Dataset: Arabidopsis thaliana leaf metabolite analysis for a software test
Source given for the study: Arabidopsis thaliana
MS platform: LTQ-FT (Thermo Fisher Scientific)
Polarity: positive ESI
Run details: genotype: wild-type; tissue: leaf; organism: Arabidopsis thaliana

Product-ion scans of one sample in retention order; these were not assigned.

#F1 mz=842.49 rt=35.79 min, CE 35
321.36 13
367.02 13
413.00 12
475.07 12
501.48 12
533.36 19
558.83 24
609.39 16
627.95 14
629.26 17
644.33 29
661.83 18
679.35 12
729.40 20
735.95 11
760.46 31
764.40 39
771.83 16
779.37 17
823.15 20
824.25 100
825.31 12

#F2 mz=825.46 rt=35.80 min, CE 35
337.19 18
355.47 23
439.51 45
548.22 22
553.39 18
565.08 19
609.68 23
627.18 17
635.36 18
672.24 21
680.95 25
693.37 39
695.01 100
707.32 33
734.46 19
737.94 19
751.39 74
762.66 39
790.78 21
793.17 18
802.61 23
807.51 97

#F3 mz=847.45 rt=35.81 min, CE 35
385.22 19
415.17 11
457.18 12
495.22 19
499.14 11
505.25 46
515.33 11
521.24 13
535.09 15
564.12 58
577.27 16
579.21 52
580.32 18
605.33 16
619.27 17
647.31 29
648.28 21
665.42 21
689.38 100
731.38 17
761.30 29
829.34 62

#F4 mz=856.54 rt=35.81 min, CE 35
442.91 22
443.77 17
475.32 12
518.15 13
533.35 12
554.67 17
573.46 21
588.27 17
629.07 15
657.22 42
686.26 37
740.54 22
752.20 12
770.14 14
793.16 19
806.43 28
820.39 15
821.84 57
822.52 100
828.37 13
837.71 21
838.46 61

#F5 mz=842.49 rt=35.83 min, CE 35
283.32 30
321.18 56
367.36 34
493.31 46
611.33 62
613.66 29
615.54 35
629.35 51
644.94 58
662.88 97
670.66 31
681.37 32
729.20 100
745.79 32
755.32 30
764.53 80
772.80 40
801.18 55
805.40 44
806.70 67
823.49 39
824.21 79

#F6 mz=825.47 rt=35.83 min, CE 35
321.37 21
385.18 20
405.30 29
469.20 29
498.91 25
561.11 36
569.39 42
581.28 24
593.00 24
609.29 50
624.24 21
653.33 26
665.34 23
707.60 39
738.03 21
739.31 26
743.06 50
749.37 31
751.58 100
799.61 22
807.36 71
808.04 25

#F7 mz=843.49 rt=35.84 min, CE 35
341.12 56
379.14 73
424.06 50
431.42 51
432.33 50
505.37 45
546.11 48
550.96 43
592.32 52
629.40 57
662.38 49
663.00 50
663.74 81
681.35 41
720.49 74
757.07 45
762.49 100
765.69 54
807.60 57
809.70 42
824.38 53
825.32 78

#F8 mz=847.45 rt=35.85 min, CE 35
385.16 21
415.24 9
495.07 26
496.14 13
499.29 10
505.25 42
521.15 11
535.16 14
563.64 11
564.33 44
577.16 17
579.18 58
580.25 15
605.27 19
619.29 20
647.31 32
648.37 23
665.42 30
689.30 100
731.23 14
761.30 30
829.36 62

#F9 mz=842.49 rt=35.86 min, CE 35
364.28 19
399.28 32
501.32 17
602.70 17
605.43 24
609.13 23
627.24 19
629.37 20
658.09 61
662.55 32
679.49 40
711.13 31
729.53 50
760.08 23
764.47 100
773.23 39
784.16 60
795.35 35
796.43 46
806.77 24
823.31 29
824.36 27

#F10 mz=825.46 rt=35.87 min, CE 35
357.02 39
471.41 29
483.34 27
491.25 43
501.11 42
515.26 27
561.28 28
567.32 29
593.23 36
596.37 41
609.08 37
673.00 46
679.27 27
693.64 100
707.27 69
749.42 64
750.37 28
789.36 27
793.42 40
803.07 68
807.31 73
809.47 27

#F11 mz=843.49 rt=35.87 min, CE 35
347.02 21
351.01 25
431.33 46
438.29 27
439.78 21
505.30 100
519.46 31
532.39 25
533.27 29
537.46 28
551.11 47
565.23 22
582.42 21
681.32 43
731.20 19
757.34 28
764.13 48
783.24 24
792.89 32
800.46 22
816.66 24
825.39 73

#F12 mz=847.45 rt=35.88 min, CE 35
373.13 10
385.11 16
495.23 20
496.20 11
499.23 13
505.30 36
521.31 14
535.18 17
564.27 54
577.22 12
579.29 49
580.25 17
591.20 10
605.27 14
619.32 20
647.26 29
648.25 25
665.37 33
689.34 100
731.33 11
761.30 26
829.40 72

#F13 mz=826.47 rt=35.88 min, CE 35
339.33 23
385.93 24
492.27 28
516.37 31
566.33 26
590.01 22
613.82 32
652.31 36
653.31 24
657.32 25
664.80 87
672.06 33
682.17 22
695.70 98
708.13 22
730.53 63
738.42 34
751.97 100
768.61 38
794.96 58
798.41 38
808.47 84

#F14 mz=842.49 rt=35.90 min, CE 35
311.32 17
385.07 12
442.41 15
475.24 13
519.16 23
550.92 28
576.53 38
585.40 26
615.76 12
618.33 23
633.18 11
634.29 12
694.60 12
696.58 18
710.54 49
746.42 23
751.05 15
762.38 27
764.47 100
801.38 15
806.64 10
824.34 58

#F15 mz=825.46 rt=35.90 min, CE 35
339.14 36
479.42 46
493.40 42
495.47 56
525.42 42
567.43 46
583.21 65
585.37 35
593.39 39
595.38 54
609.02 80
611.53 44
624.43 63
640.33 37
663.22 48
693.32 39
694.62 46
697.39 41
707.29 100
749.37 53
761.51 89
807.23 55

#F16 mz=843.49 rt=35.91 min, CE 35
274.29 84
431.28 100
432.14 52
432.95 45
481.04 49
505.23 72
519.35 48
551.22 65
568.63 83
641.48 50
645.45 93
646.32 72
663.57 53
664.35 58
713.16 55
765.45 77
796.27 53
807.50 66
820.13 69
824.72 68
825.67 71
826.33 51

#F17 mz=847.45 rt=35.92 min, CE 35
385.29 21
495.16 24
496.13 10
499.26 11
505.31 42
521.32 14
535.16 15
563.57 10
564.33 51
577.31 18
579.23 52
580.26 17
591.17 12
605.22 18
619.27 17
647.28 30
648.27 23
665.34 27
689.31 100
731.30 10
761.33 27
829.35 57

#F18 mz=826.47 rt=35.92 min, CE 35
265.13 22
385.60 22
472.31 32
492.03 21
609.29 45
610.09 22
615.46 43
640.18 22
680.43 28
694.53 36
708.49 18
709.54 20
711.33 43
749.60 41
751.68 27
752.30 100
763.32 47
785.93 42
791.24 24
794.62 93
808.81 89
809.88 40

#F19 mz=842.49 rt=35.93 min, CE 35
268.40 39
332.09 15
347.23 17
445.10 14
455.27 34
468.12 17
505.92 24
517.26 30
551.35 33
574.73 17
582.27 13
585.76 25
601.74 33
602.78 28
662.02 18
703.82 32
756.39 23
764.33 17
783.64 15
806.30 15
819.85 20
824.30 100

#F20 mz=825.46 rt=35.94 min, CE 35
303.35 17
321.40 23
373.25 28
421.52 16
463.40 19
468.84 20
491.28 31
501.00 18
528.99 19
539.33 27
556.97 17
637.74 16
663.41 26
665.39 43
673.03 47
681.31 40
693.23 19
707.43 56
751.41 43
797.51 17
807.36 100
808.82 41

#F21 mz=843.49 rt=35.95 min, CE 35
257.18 15
315.31 15
323.08 17
349.47 15
391.30 16
424.35 46
431.41 19
432.30 21
480.64 15
503.40 21
505.10 100
547.31 22
551.10 44
579.19 16
641.07 14
641.76 20
647.06 15
668.25 17
681.52 19
721.39 24
765.49 49
825.50 65

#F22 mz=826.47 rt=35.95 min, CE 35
278.23 34
367.22 37
410.93 33
469.31 30
521.56 41
557.25 53
571.27 31
664.19 34
680.64 36
681.54 89
695.84 57
728.68 85
738.34 40
739.08 31
750.67 49
752.31 100
759.28 42
766.42 39
779.71 58
782.97 31
787.66 35
808.37 46

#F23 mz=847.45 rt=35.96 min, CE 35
385.22 23
415.09 12
495.13 25
499.32 12
505.31 43
515.22 10
521.22 14
535.22 16
563.62 11
564.26 50
577.18 18
579.29 56
580.28 20
605.34 13
619.24 24
647.27 25
648.29 27
665.43 27
689.30 100
731.30 13
761.34 31
829.37 60

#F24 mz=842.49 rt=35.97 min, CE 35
345.45 13
475.44 16
496.95 11
515.35 24
600.74 13
602.51 31
608.85 18
627.10 11
662.88 15
679.87 26
689.99 27
723.26 11
764.43 40
766.25 19
768.23 38
785.52 17
805.81 17
806.50 21
818.90 19
820.68 36
823.98 100
824.90 29

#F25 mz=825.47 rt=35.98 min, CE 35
295.22 39
355.47 32
385.13 31
455.04 35
469.12 40
491.28 34
609.33 41
611.39 57
627.50 34
629.38 39
648.10 38
653.36 39
663.29 67
677.53 69
679.24 35
693.31 39
723.25 36
749.33 32
773.49 35
779.42 36
802.93 67
807.22 100

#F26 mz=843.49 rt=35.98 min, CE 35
431.34 46
432.27 100
432.91 34
469.16 38
475.28 32
505.31 84
533.24 39
543.13 47
551.18 63
553.14 70
565.44 30
570.41 43
624.43 45
627.40 37
696.42 32
761.02 31
762.82 87
764.80 43
810.59 42
813.42 38
825.53 80
827.31 37

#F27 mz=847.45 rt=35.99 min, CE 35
385.08 17
495.16 25
496.26 11
499.23 12
505.24 50
521.15 12
535.15 20
563.59 11
564.26 38
577.20 12
579.17 65
580.23 17
591.23 13
605.26 16
619.27 20
647.24 29
648.28 26
665.42 23
689.33 100
731.31 15
761.30 31
829.34 66

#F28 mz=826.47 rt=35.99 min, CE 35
367.13 22
380.46 18
425.41 28
431.81 26
627.29 23
663.92 32
666.48 21
680.79 18
681.83 38
687.64 19
694.97 24
696.23 68
713.44 20
738.06 23
744.03 49
752.32 100
753.02 24
785.45 47
794.49 18
808.40 36
809.14 60
816.82 22

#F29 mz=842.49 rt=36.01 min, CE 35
275.42 10
281.38 11
382.97 10
429.90 16
432.97 17
468.25 20
468.91 24
471.21 11
497.37 14
529.27 10
611.36 28
629.33 11
662.97 36
738.90 10
746.87 12
764.39 95
801.95 10
806.66 22
809.73 14
823.58 13
824.43 100
825.43 11

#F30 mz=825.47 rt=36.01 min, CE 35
294.34 31
331.16 47
350.44 28
371.01 27
431.10 38
447.53 46
461.87 50
468.54 64
483.31 33
493.21 34
585.21 39
593.42 37
609.33 49
611.35 44
627.18 50
643.39 31
679.42 47
686.67 26
751.67 100
779.36 36
807.54 63
808.56 49
